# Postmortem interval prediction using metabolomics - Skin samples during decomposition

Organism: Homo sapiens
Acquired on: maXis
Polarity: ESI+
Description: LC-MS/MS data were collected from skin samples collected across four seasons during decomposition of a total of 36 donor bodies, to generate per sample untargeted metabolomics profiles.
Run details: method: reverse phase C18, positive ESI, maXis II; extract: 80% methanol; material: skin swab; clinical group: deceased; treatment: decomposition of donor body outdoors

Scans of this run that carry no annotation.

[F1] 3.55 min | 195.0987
Ion m/z: 159.1179,119.0804,141.0822,133.0939,137.0974,179.0637,179.0822,177.0842,148.0725
RA: 10000,9345,9345,8852,8852,7048,7048,6885,6392

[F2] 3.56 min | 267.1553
Ion m/z: 267.1548,149.0567,209.1344,233.1350,263.1221,181.0466,209.1072,119.0837,205.1694,265.1492,251.1243,169.0545,183.0972,223.0966,225.1893,248.1623,187.0866,238.0302,230.1360,249.1134,134.8652,250.1491
RA: 10000,1127,979,769,664,656,647,629,568,559,463,454,454,446,446,446,428,428,420,402,385,385

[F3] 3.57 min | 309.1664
Ion m/z: 309.1625,275.2015,307.1513,307.2049,307.1097,197.1025,205.1149,291.1973,187.1128,109.0663,161.1060,152.0878,293.2022,123.1003,183.0937,288.0882,101.0589,141.0703,229.0333,304.0602,226.0788,263.0478
RA: 10000,1059,1010,757,715,631,631,582,561,554,533,519,519,456,449,428,421,414,407,407,379,379

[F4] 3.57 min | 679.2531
Ion m/z: 365.1349,337.1021,366.1351,338.1064,365.1845,367.1400,337.0518,335.1433,337.2042,365.0410,367.2017,319.1519,181.0513,364.2411,361.1699,369.1881,303.1405,366.0527,513.0566,335.1860,180.0809,507.2762
RA: 10000,4553,1754,1140,693,384,374,309,304,272,264,227,225,225,220,212,210,207,197,192,187,180

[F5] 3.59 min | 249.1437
Ion m/z: 249.1427,232.1153,153.1185,191.0574,230.1395,247.0631,225.0870,117.9469,121.0640
RA: 10000,1283,881,766,632,632,517,287,230

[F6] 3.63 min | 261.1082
Ion m/z: 243.1515,166.1006,95.0689,225.1404,205.0839,183.1020,185.1500,207.1393,245.1601,221.1036,215.1432,259.1710,257.0664,191.0543,226.1652,189.1545
RA: 10000,9031,8709,6667,6449,5806,5697,4946,4839,4730,4624,4409,4300,3979,3333,1720

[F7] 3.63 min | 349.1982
Ion m/z: 349.1978,347.1801,347.1376,305.0536,267.0457,333.1752,347.0992,107.0381,106.0654,166.0690,193.1276,133.1022,333.2344,149.1178,165.0953,334.2958,173.0999,291.0878,222.0721,149.0475,153.1168,295.2207
RA: 10000,1061,602,561,547,534,473,460,453,446,446,378,378,372,372,372,365,365,358,351,351,351

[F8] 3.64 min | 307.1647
Ion m/z: 105.0330,305.1390,265.1635,235.1330,127.0781,175.0711,183.1045,305.2421,261.1265,283.0251,163.1397,202.0689,93.0700,147.0823,159.1150,190.1315,283.1580,107.0465,149.0714,273.1331,305.2147,245.0495
RA: 10000,8652,5570,5233,5032,4563,4563,4494,4362,4362,4294,4294,4025,3959,3959,3890,3890,3624,3489,3355,3355,3287

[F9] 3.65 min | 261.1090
Ion m/z: 208.1257,83.0842,223.0596,227.1679,181.1324,259.1252,184.1143,143.0789,222.1305,167.1286,207.1359,165.0635,225.1481,187.0818,203.1002,231.0138,242.1178,189.0993,257.9752
RA: 10000,9512,9382,8276,7658,7040,6545,5927,5927,5679,5557,5435,5435,5187,4939,4321,3705,2223,2223

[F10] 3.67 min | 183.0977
Ion m/z: 183.0992,165.1322,141.9617,99.0368,159.9740,111.0517,177.9680,164.1628,173.1152,124.0508,97.9684,131.9763,125.0106,155.1035
RA: 10000,2578,2448,2344,2213,1588,1588,1537,1510,1484,1354,1354,859,312

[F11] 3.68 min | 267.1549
Ion m/z: 267.1533,161.0609,191.0965,203.1283,125.0932,173.0518,95.0497,251.1645,99.0797,198.1153,237.1129,197.9978,261.0850,265.1328,163.0784,181.0857,133.0251,183.1047,231.1246,244.0434,185.1237,251.1451
RA: 10000,2046,1566,1139,1121,1068,1050,1032,1014,997,961,943,943,943,925,890,854,854,836,818,801,765

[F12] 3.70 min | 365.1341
Ion m/z: 365.1357,363.1712,363.1378,117.0938,349.1927,293.2155,225.1094,363.2190,175.1370,331.1914,347.2186,165.0953,312.9445,287.2030,345.2059,145.0543,329.1972,99.0371,281.2036,257.1064,325.0695,195.1115
RA: 10000,687,343,305,282,227,218,216,204,199,197,192,192,187,178,163,163,156,156,154,154,149

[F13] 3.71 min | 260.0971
Ion m/z: 174.9624,185.0654,99.0799,247.0776,225.1381,120.9760,232.0995,201.0414,241.1863,172.0939,177.0553,208.9688,107.0510,201.1570,199.1455,183.1053,97.0672,205.1101,258.2541
RA: 10000,8862,8481,8481,7847,7090,6963,6455,6201,5825,5571,5317,5190,4937,4810,4683,3923,2279,2279

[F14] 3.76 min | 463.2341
Ion m/z: 233.0759,461.2480,349.1785,245.1336,373.1812,307.1581,445.2372,283.1478,213.1127,308.1781,251.1015,256.1865,225.0929,307.1758,359.1379,107.0472,350.1832,187.1177,384.2389,168.1099,336.2261,425.2238
RA: 10000,10000,8297,7754,7142,6868,6599,6190,6121,5782,5643,5578,5439,5439,5374,5169,5031,4831,4831,4761,4626,4422

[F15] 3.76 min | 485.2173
Ion m/z: 485.2124,133.0845,177.1120,233.0889,143.1070,483.2675,137.0459,107.0365,212.0987,219.1088,311.1267,483.2985,252.1105,183.0896,233.0580,266.1781,199.1125,450.2556,192.0756,179.0945,215.0500,393.1967
RA: 10000,2766,2720,2189,1843,1820,1752,1705,1705,1705,1705,1682,1636,1613,1567,1521,1498,1498,1451,1428,1383,1313

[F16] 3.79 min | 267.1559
Ion m/z: 267.1552,249.1225,251.1619,77.9983,127.1168,214.9987,126.0261,93.0741,191.1079,182.0154,105.0667,237.0922,241.1473,127.0123,133.1004,233.1350,265.1313,219.0781,123.0847,172.1053,197.0096,165.0982
RA: 10000,1088,1014,868,847,722,659,638,638,596,513,513,471,460,460,450,450,418,397,397,387,377

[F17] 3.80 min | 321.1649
Ion m/z: 321.1676,319.1854,231.0203,297.0527,305.2262,177.0551,179.1172,123.0266,303.1848,319.1550,233.0479,159.0767,193.1145,319.1159,171.0994,229.1149,261.1568,287.1259,262.0936,316.0830,123.0512,151.0750
RA: 10000,1527,890,890,876,863,770,743,717,704,690,651,624,624,598,584,584,584,571,571,544,544

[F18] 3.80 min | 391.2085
Ion m/z: 391.2045,389.1940,389.1247,389.2375,233.0723,183.0958,373.1790,375.2511,353.0915,211.1712,137.0970,225.1808,147.1092,309.2083,251.1133,181.1040,95.0887,195.0872,298.1379,364.2327,151.0761,209.1191
RA: 10000,3967,2118,1796,1757,1381,1313,1046,1019,1005,898,898,885,885,872,845,831,804,804,791,778,778

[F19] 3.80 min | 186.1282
Ion m/z: 186.1293,181.1257,127.0923,167.1468,141.0882,107.0547,97.1041,163.1206,83.0824,139.1159,99.0666,99.0794,109.0636,164.0936,139.1027,128.9489,151.1156,169.1038,136.1532
RA: 10000,7500,4525,4347,3988,3750,3572,3512,3275,3275,3155,3036,3036,2322,2262,2203,1845,1548,655

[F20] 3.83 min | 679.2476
Ion m/z: 365.1351,337.1064,366.1306,335.1822,338.1085,363.1773,351.2129,337.0518,365.2022,93.0713,352.2177,105.0710,367.1321,367.1709,243.0946,339.1053,367.2136,185.1194,201.1187,131.0820,385.2379,193.0895
RA: 10000,5078,2000,1367,898,850,842,645,457,430,394,388,385,382,346,346,325,322,322,295,286,280

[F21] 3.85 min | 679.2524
Ion m/z: 365.1350,337.1044,335.1869,366.1386,338.1075,366.1910,336.1850,367.1718,338.0621,349.1063,367.1207,351.2101,363.2066,367.2199,219.1047,337.1942,336.1537,339.0820,349.1856,83.0440,351.1826,295.2125
RA: 10000,4214,2866,1730,1526,638,620,454,411,353,345,319,319,319,305,267,250,238,233,227,221,215

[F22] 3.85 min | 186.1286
Ion m/z: 163.1143,169.0853,181.1305,153.0872,143.0840,163.0261,164.1214,167.0587
RA: 10000,9250,8782,5234,4952,4952,4577,3830

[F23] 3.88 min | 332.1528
Ion m/z: 149.0607,150.0641,295.1885,149.0226,95.0835,105.0518,265.0821,249.1841,165.1304,191.1135,313.1556,210.0507,105.0370,189.0951,111.0386,213.0384,305.1954,315.2493,153.0847,295.2213,168.0765,315.1237
RA: 10000,3943,3066,2299,1644,1552,1495,1365,1345,1345,1345,1327,1290,1271,1234,1234,1234,1234,1121,1121,1084,1028

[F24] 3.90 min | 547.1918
Ion m/z: 337.1017,233.0808,338.1078,545.2471,339.1043,335.1678,335.1837,336.1885,339.1818,545.1981,467.2974,513.2720,170.9700,265.1341,317.1589,165.0899,529.3585,471.2736,195.0616,211.1272,333.1505,248.1375
RA: 10000,2366,2073,381,358,341,329,324,261,250,224,221,219,216,213,207,204,196,193,193,193,187

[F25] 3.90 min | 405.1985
Ion m/z: 387.2018,227.1280,199.0964,246.1383,125.0618,265.0622,231.1251,187.0959,403.1860,225.1104,243.1204,189.0966,233.0789,403.2184,217.1428,284.1035,307.1564,388.1926,228.1104,335.1744,163.0783,269.1472
RA: 10000,5830,2493,2432,2175,1993,1919,1888,1752,1692,1631,1526,1481,1481,1465,1465,1450,1405,1315,1315,1268,1238

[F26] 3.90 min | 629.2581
Ion m/z: 629.2642,209.0815,335.1824,233.0720,443.1578,627.2893,253.1462,389.1707,201.1282,539.2396,165.0605,194.0935,347.2038,627.3339,427.2513,95.0528,162.0999,375.2636,167.0827,213.1384,501.0547,317.1469
RA: 10000,6396,3164,3098,2827,2795,2727,2693,2661,2627,2424,2424,2424,2424,2390,2323,2323,2290,2256,2256,2256,2189

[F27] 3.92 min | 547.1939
Ion m/z: 337.1046,338.1078,233.0781,335.1837,545.3055,337.0290,339.1122,261.1019,195.0986,545.2422,335.1303,227.1293,359.1338,234.0695,390.2282,181.0697,139.0721,331.1588,147.0785,259.9257,531.2731,527.2959
RA: 10000,2563,1689,515,380,351,310,289,286,277,260,214,212,209,207,190,181,181,178,178,178,176

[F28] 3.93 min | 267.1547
Ion m/z: 267.1579,131.0883,251.1188,121.1066,225.1666,95.0823,208.1512,231.1550,200.0670,249.0775,265.1538,205.1279,120.0955,209.1165,249.1206,251.0287,193.0575,265.1791,149.0887,177.1609,249.1746,206.9894
RA: 10000,1094,1051,1008,1008,838,781,753,739,739,739,696,639,625,625,611,597,597,526,526,497,483

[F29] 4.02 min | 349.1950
Ion m/z: 349.1925,347.1848,331.1913,107.0549,347.1453,175.0833,211.0543,347.2211,95.0743,183.1266,293.1894,295.2338,163.0347,248.0046,249.1039,275.1614,174.1191,291.1192,151.0712,203.1419,210.0699,185.1232
RA: 10000,2240,1227,1093,1027,947,920,853,840,826,814,800,773,760,746,707,693,693,680,680,667,653

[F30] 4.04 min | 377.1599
Ion m/z: 258.0990,313.0927,160.9908,105.0340,295.0790,197.0105,215.0210,179.0001,191.0603,259.1018,267.1073,106.0348,209.0765,359.2433,149.0522,173.0407,105.0090,160.9527,214.9973,99.0467,359.1874,375.1807
RA: 10000,2057,1400,1204,1195,1019,975,915,637,623,475,466,425,372,364,326,311,294,294,290,268,253

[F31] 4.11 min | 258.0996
Ion m/z: 215.0228,163.0755,164.0780,197.0092,105.0336,240.1302,117.0917,160.9944,178.9996,105.0157,191.0604,118.0895,216.0172,165.0782,178.9742,219.0115,239.1234,240.1918,255.0516,231.1016,118.9862,145.0746
RA: 10000,9678,7109,6504,5210,4771,3652,2747,2463,1802,1665,1295,1237,1198,1149,1091,1061,886,808,721,672,672

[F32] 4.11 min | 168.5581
Ion m/z: 105.0343,106.0380,164.9818,123.0506,109.0984,151.1129,124.0852
RA: 10000,2686,1852,1790,1605,1420,617

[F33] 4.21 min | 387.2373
Ion m/z: 369.1553,209.1475,385.2059,168.0636,369.2497,175.1078,368.1827,233.0852,95.0829,368.2478,369.2095,197.0396,385.2594,195.1370,227.1373,373.2344,217.1024,245.1443,161.0988,225.0835,147.9561,202.1149
RA: 10000,9508,9508,8414,8414,8168,8168,7922,7801,7801,7681,7194,7194,7068,7068,6827,6707,6707,6581,6461,6340,6340

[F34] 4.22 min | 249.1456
Ion m/z: 249.1444,219.0943,125.0371,204.0163,215.0298,162.9808,174.0587,160.9504,115.0073,181.1032,131.8706,164.8247,232.1237
RA: 10000,471,434,419,419,389,389,367,314,307,142,135,135

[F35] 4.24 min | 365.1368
Ion m/z: 363.1750,363.2132,363.1225,266.1453,347.2204,99.0403,193.0413,347.1974,161.1249,243.0975,175.1487,233.0922,159.0844,251.1259,349.2093,164.0891,301.2237,137.0562,221.1097,167.0611,273.1904,177.0453
RA: 10000,8093,4972,4548,4286,3808,3808,3808,3757,3650,3598,3545,3491,3386,3333,3228,3228,3174,3069,3015,3015,2962

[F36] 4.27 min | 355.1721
Ion m/z: 235.1306,353.2277,353.1888,236.1367,175.1034,125.0633,135.0834,335.2212,211.1330,254.0212,109.0652,209.1286,176.0783,309.2082,307.1828,119.0863,129.0730,191.0752,295.1429,303.1798,116.0565,235.0801
RA: 10000,2598,2014,1742,1306,1224,1183,1021,1007,952,925,884,871,857,816,803,789,789,789,762,748,735

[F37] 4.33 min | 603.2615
Ion m/z: 365.1353,261.1105,366.1364,365.0779,601.2601,291.1111,337.0900,535.2879,367.1100,603.2590,399.2430,263.1093,245.9332,167.0947,289.1231,353.1544,366.0711,425.3472,356.1380,176.1438,124.0886,264.1149
RA: 10000,4143,2957,1371,989,701,664,664,578,578,547,473,461,455,430,430,418,406,387,381,369,369

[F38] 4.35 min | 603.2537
Ion m/z: 365.1316,366.1361,261.1088,337.1100,367.1396,262.0981,601.2972,283.1695,471.1859,365.1988,291.1680,365.0244,95.0503,363.1790,83.0561,385.1789,418.2588,151.0790,367.1831,188.1530,463.2492,97.0619
RA: 10000,3542,2781,1072,857,742,684,652,610,542,479,452,436,431,421,410,389,384,373,368,368,363

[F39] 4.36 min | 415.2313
Ion m/z: 415.2331,227.1292,261.1079,413.2230,189.1035,97.1042,227.0964,171.0979,211.1264,397.2181,95.0438,295.1529,140.1092,107.0878,339.1713,398.2149,123.0840,331.1357,367.1767,207.1028,189.0765,199.1671
RA: 10000,3176,1951,1362,1116,1099,980,945,886,852,792,758,741,732,707,698,665,648,613,579,571,571

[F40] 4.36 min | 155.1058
Ion m/z: 109.1064,155.1028,99.0387,109.0724,93.0434,137.0993,85.0667,110.0841,95.0772,108.0882
RA: 10000,8589,2477,2131,1881,1881,1567,1505,1473,596

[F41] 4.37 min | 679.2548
Ion m/z: 365.1370,337.1026,366.1398,338.1123,367.2126,364.1666,263.0821,351.2213,335.1846,297.1884,366.0546,253.1477,369.2074,378.2091,338.0786,363.1733,365.0368,133.1149,121.0890,677.3958,363.2133,95.0939
RA: 10000,5493,3418,1361,845,609,522,507,497,468,464,449,449,449,430,425,425,406,396,386,381,377

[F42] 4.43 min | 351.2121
Ion m/z: 351.2121,349.1832,237.1176,251.1180,335.1962,181.1175,189.0949,349.2412,293.1838,241.0756,115.0836,225.0663,111.0678,205.1175,175.1116,165.1225,263.1353,119.0829,313.2017,333.2943,211.1328,213.1409
RA: 10000,2323,612,494,475,439,439,408,377,370,358,352,340,334,327,321,321,315,315,315,309,296

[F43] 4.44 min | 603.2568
Ion m/z: 365.1343,261.1061,366.1342,337.1046,367.1368,363.2013,367.2195,289.1430,363.1669,217.1058,261.0683,425.1719,307.1577,262.1101,476.1525,599.2640,338.1048,119.0862,243.1325,443.1587,601.2811,601.3511
RA: 10000,3462,2228,1643,1324,813,698,602,554,524,494,464,457,446,446,439,421,409,391,385,385,385

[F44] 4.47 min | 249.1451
Ion m/z: 249.1446,215.0228,204.1800,151.1120,195.0338,105.0284,225.1006,241.1836,125.0741,218.9629
RA: 10000,1055,1041,914,731,647,605,591,520,267

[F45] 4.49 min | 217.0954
Ion m/z: 217.0928,179.0051,213.0396,187.0760,175.1530,215.0287,105.0226,181.0899,149.0967
RA: 10000,1793,1414,1262,1187,859,808,783,404

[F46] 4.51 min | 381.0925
Ion m/z: 381.0951,379.2104,233.0746,379.1342,215.1087,291.1333,362.1958,263.1300,279.1553,234.0392,195.1155,138.1349,379.2458,364.2398,243.1793,275.2027,93.0638,203.1445,352.0420,99.0553,231.1330,365.2056
RA: 10000,4346,2421,1354,1128,1053,1053,1022,1008,992,977,963,947,872,857,857,842,842,827,812,812,752

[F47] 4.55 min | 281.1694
Ion m/z: 265.2466,279.1716,179.1913,95.0474,98.9719,167.0693,181.1216,181.0116,183.1089,263.2131,225.0975,265.1867,234.1311,147.0731,201.0865,211.1504,246.1598,107.0478,149.0779,195.0845,85.0586,247.2554
RA: 10000,4646,4352,4295,4118,3706,3706,3529,3292,3292,3175,3175,3000,2941,2941,2941,2941,2883,2883,2883,2823,2589

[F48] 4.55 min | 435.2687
Ion m/z: 433.2446,261.0629,293.1693,415.2274,99.0495,227.1300,317.1986,211.0853,143.0845,249.1449,283.0847,275.1100,279.1591,318.1189,267.1923,181.0303,259.1810,278.9727,144.1036,207.1360,420.2682,191.1257
RA: 10000,2753,2688,2523,2392,2392,2197,2130,2098,2098,2098,2066,1967,1967,1868,1803,1770,1737,1705,1705,1705,1672

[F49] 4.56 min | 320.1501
Ion m/z: 320.1532,197.1152,283.1705,318.2494,298.1256,119.0872,185.1463,211.1125,151.1029,121.0630,313.1313,237.1378,276.1597,109.0989,219.1418,180.0586,246.1422,263.2108,239.0954,304.2223,169.0780,282.1129
RA: 10000,1962,1921,1583,1561,1541,1372,1372,1182,1160,1160,1140,1140,1076,1076,1013,950,929,865,844,802,781

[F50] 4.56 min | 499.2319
Ion m/z: 261.1065,262.1100,263.1221,233.0809,497.2386,497.2057,275.0586,95.0515,259.0960,399.1800,497.2710,211.1154,291.1530,497.3012,496.2666,197.1129,481.2844,159.1201,282.2393,299.2383,379.2698,185.1241
RA: 10000,1772,897,721,716,652,599,578,578,504,493,478,472,467,461,446,424,414,392,377,377,361

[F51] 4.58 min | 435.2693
Ion m/z: 435.2674,433.2247,433.2598,433.1881,227.1109,95.0821,377.1937,123.0385,415.2231,125.0722,233.0851,97.0648,273.1616,227.0408,397.2308,321.1148,151.0826,399.2280,195.0694,225.1252,249.1307,167.0145
RA: 10000,2578,1873,1520,914,881,848,804,804,727,727,716,705,683,683,672,661,650,639,639,639,628

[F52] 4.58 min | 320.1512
Ion m/z: 320.1501,267.0755,91.0550,215.0194,238.0787,224.0905,265.1746,197.1010,297.0884,250.1434,137.0763,161.0987,160.9917,258.1119,303.1477,219.0966,210.9710,163.1115,224.9982,309.0916,318.1568,318.2524
RA: 10000,4715,4430,4317,4089,3920,3920,3409,3180,3011,2839,2670,2557,2500,2500,2443,2328,1988,1988,1932,1817,1817

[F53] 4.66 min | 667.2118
Ion m/z: 337.1077,353.1024,338.1156,351.1460,133.0912,355.2506,246.1599,352.1937,157.1050,609.2217,292.0764,151.1063,299.1265,353.2265,179.0606,433.1960,337.0556,234.1264,245.1076,429.1633,664.3303,667.2194
RA: 10000,5732,3523,2054,1879,1840,1820,1781,1566,1487,1467,1448,1448,1448,1409,1409,1389,1350,1331,1311,1292,1292

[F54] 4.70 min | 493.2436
Ion m/z: 491.2489,249.1165,199.0930,233.0838,280.1255,491.3113,337.1143,95.0854,415.1568,320.1111,230.1563,231.0782,475.2779,223.0777,261.0669,303.9932,143.1084,319.1852,475.3149,155.1129,365.0847,283.1653
RA: 10000,9494,9242,8153,7477,7394,7142,6052,5965,5630,5547,5547,5547,5464,5377,5377,5294,5211,5124,5041,4959,4876

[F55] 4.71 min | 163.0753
Ion m/z: 163.0732,105.0329,131.0819,121.0307,105.0010
RA: 10000,5684,974,958,876

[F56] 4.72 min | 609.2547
Ion m/z: 609.2522,337.1041,549.2352,309.1700,550.2278,489.2121,607.2948,337.1942,267.1552,607.3972,281.1420,365.1488,369.1453,337.0681,293.1816,261.1170,338.1073,295.1891,552.2602,227.1439,491.2658,607.3635
RA: 10000,3662,3264,1775,1704,1592,1510,1092,1010,1010,990,990,969,928,908,878,857,847,826,816,816,806

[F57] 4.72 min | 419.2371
Ion m/z: 419.2384,261.1039,125.0929,383.2376,322.2302,165.0534,247.1501,417.2569,347.2296,269.0659,367.2281,417.1916,161.1353,221.0727,263.1536,296.7222,187.0352,228.1424,323.1500,399.2544,267.1451,209.1364
RA: 10000,2668,1580,1445,1088,1028,1013,939,924,834,790,790,775,745,745,745,715,701,701,701,685,671

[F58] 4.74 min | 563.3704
Ion m/z: 563.3781,227.1258,561.3351,323.1864,261.1106,233.0771,189.1142,353.0922,337.1005,373.1868,125.0910,213.1105,354.1171,245.1414,561.2067,398.2338,163.0746,371.1449,261.0402,365.1381,419.5042,144.1102
RA: 10000,1859,1632,1272,999,694,600,587,570,570,501,480,454,446,446,428,399,381,377,356,356,347

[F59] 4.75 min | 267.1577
Ion m/z: 267.1544,249.1283,111.0443,172.0333,215.0061,137.0940,109.0978,251.1266,249.1973,141.0512,250.2015,148.0790,247.0853,194.2506,133.8682,247.2399
RA: 10000,2253,1238,1085,959,932,890,709,682,598,570,515,417,292,250,153

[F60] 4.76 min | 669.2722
Ion m/z: 669.2712,609.2428,549.2290,227.1434,429.1852,369.1704,610.2495,209.1341,169.1023,353.2258,667.2955,353.1064,337.1027,95.0492,610.1752,185.1305,489.2061,335.2062,430.2066,323.1479,550.2457,338.1052
RA: 10000,3210,1371,1359,1054,915,817,772,696,591,572,550,459,433,406,373,369,365,361,354,350,346

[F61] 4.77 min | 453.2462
Ion m/z: 453.2437,451.2663,435.2210,227.1229,209.1134,321.2650,162.9957,211.0598,307.2017,351.2462,219.1159,107.0845,163.0810,295.2486,391.2355,183.1118,299.1753,163.1072,221.1542,265.1723,241.1889,278.1465
RA: 10000,4236,1100,1018,927,728,673,673,673,673,654,646,627,600,564,545,545,536,536,518,509,500

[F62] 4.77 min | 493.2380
Ion m/z: 493.2428,491.2605,241.1442,261.1102,209.0930,169.0961,89.0605,223.1288,283.1099,289.1568,166.0636,263.0762,491.2118,245.0791,251.1239,234.0215,169.1153,250.1397,298.1891,204.0657,394.1164,250.1201
RA: 10000,3340,1554,1537,1388,1223,1207,1174,1174,1141,1124,1124,1091,1058,1041,1008,992,992,992,975,975,942

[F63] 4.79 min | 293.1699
Ion m/z: 293.1736,275.2022,123.0292,159.0988,143.1149,105.0670,275.1665,111.0744,171.1188,173.1025,291.1673,217.0997,235.1195,194.1255,258.0638,99.0416,161.0011,166.1009,213.0347,217.0682,229.1905,209.0870
RA: 10000,2678,2168,1938,1887,1735,1735,1709,1683,1632,1632,1608,1556,1505,1479,1428,1403,1377,1353,1353,1353,1301
